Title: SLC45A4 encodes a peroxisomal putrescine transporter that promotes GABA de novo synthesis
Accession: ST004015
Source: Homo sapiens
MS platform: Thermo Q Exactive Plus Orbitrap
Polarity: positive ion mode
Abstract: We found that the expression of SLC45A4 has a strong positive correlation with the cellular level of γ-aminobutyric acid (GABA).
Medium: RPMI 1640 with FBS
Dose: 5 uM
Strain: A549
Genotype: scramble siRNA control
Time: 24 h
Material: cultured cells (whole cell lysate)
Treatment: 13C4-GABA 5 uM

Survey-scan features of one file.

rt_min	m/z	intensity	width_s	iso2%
6.17	358.813	5.9e4	5	-
6.17	412.874	5.8e4	5	-
6.17	590.857	5.7e4	5	-
6.17	534.804	5.5e4	5	-
6.17	486.836	5.2e4	4	-
6.17	378.890	5.2e4	9	-
6.17	229.083	5.1e4	15	-
6.17	223.999	4.6e4	17	-
6.17	287.125	4.4e4	5	-
6.17	512.873	4.1e4	3	-
6.17	144.654	3.9e4	6	-
6.17	668.735	3.9e4	3	-
6.17	317.135	3.6e4	3	-
6.17	247.094	3.2e4	11	-
6.17	223.173	3.1e4	6	-
6.17	424.281	2.4e5	9	-
6.17	336.852	2.3e5	8	-
6.17	528.847	2.2e5	5	-
6.17	318.917	1.8e5	6	-
6.17	530.824	1.5e5	4	-
6.17	139.914	1.2e5	24	-
6.17	534.784	1.1e5	6	-
6.17	356.854	9.7e4	7	-
6.17	572.882	9.7e4	8	-
6.17	530.846	8.3e4	4	-
6.17	198.950	8.2e4	20	-
6.17	298.922	6.9e4	12	-
6.17	166.950	5.9e4	6	-
6.17	81.988	5.7e4	10	-
6.17	314.844	5.7e4	11	-
6.17	241.083	5.4e4	12	-
6.17	475.907	5.1e4	9	-
6.17	434.848	5.0e4	4	-
6.17	316.087	4.9e4	13	-
6.17	502.262	4.7e4	2	-
6.17	281.951	4.3e4	12	-
6.17	436.827	4.3e4	6	-
6.18	330.818	2.8e5	7	-
6.18	336.889	2.4e5	5	-
6.18	392.347	2.2e5	4	-
6.18	140.959	2.0e5	7	-
6.18	470.805	1.9e5	4	-
6.18	144.047	1.7e5	11	-
6.18	472.784	1.6e5	5	-
6.18	112.896	1.5e5	16	-
6.18	377.930	1.5e5	10	-
6.18	588.859	1.3e5	6	-
6.18	432.850	1.3e5	5	-
6.18	192.906	1.2e5	6	-
6.18	628.799	1.1e5	5	-
6.18	329.061	1.1e5	7	-
6.18	536.764	1.0e5	8	-
6.18	340.829	9.7e4	10	-
6.18	256.973	9.6e4	19	-
6.18	436.808	9.1e4	9	-
6.18	416.853	8.5e4	4	-
6.18	212.015	6.2e4	5	-
6.18	440.785	6.1e4	11	-
6.18	474.782	6.1e4	4	-
6.18	434.866	5.7e4	4	-
6.18	612.816	5.6e4	9	-
6.18	171.973	5.5e4	6	-
6.18	418.869	4.8e4	9	-
6.18	234.088	4.7e4	9	-
6.18	268.110	4.2e4	6	-
6.18	710.792	3.8e4	4	-
6.18	223.096	3.7e4	19	-
6.18	414.761	3.7e4	5	-
6.19	400.180	2.8e5	15	-
6.19	276.850	1.8e5	7	-
6.19	272.044	1.5e5	7	-
6.19	476.743	1.3e5	11	-
6.19	77.927	1.0e5	7	-
6.19	276.867	9.7e4	5	-
6.19	632.759	8.2e4	5	-
6.19	636.718	7.2e4	9	-
6.19	416.873	6.7e4	8	-
6.19	98.926	6.4e4	10	-
6.19	233.097	5.9e4	13	-
6.19	457.270	5.8e4	9	-
6.19	388.860	5.6e4	5	-
6.19	172.979	5.3e4	5	-
6.19	317.923	5.1e4	6	-
6.19	273.109	5.1e4	12	-
6.19	516.278	4.5e4	2	-
6.19	217.047	4.4e4	12	-
6.19	438.806	3.8e4	5	-
6.19	222.899	2.6e5	6	-
6.19	532.805	1.4e5	5	-
6.19	376.805	1.1e5	7	-
6.19	474.764	1.1e5	8	-
6.19	338.849	8.9e4	7	-
6.19	410.878	7.6e4	9	-
6.19	203.068	5.0e4	12	-
6.19	282.947	4.1e4	15	-
6.19	420.867	3.8e4	6	-
6.19	428.795	3.1e4	3	-
6.20	474.905	2.6e5	9	-
6.20	312.901	2.5e5	10	-
6.20	220.941	2.3e5	9	-
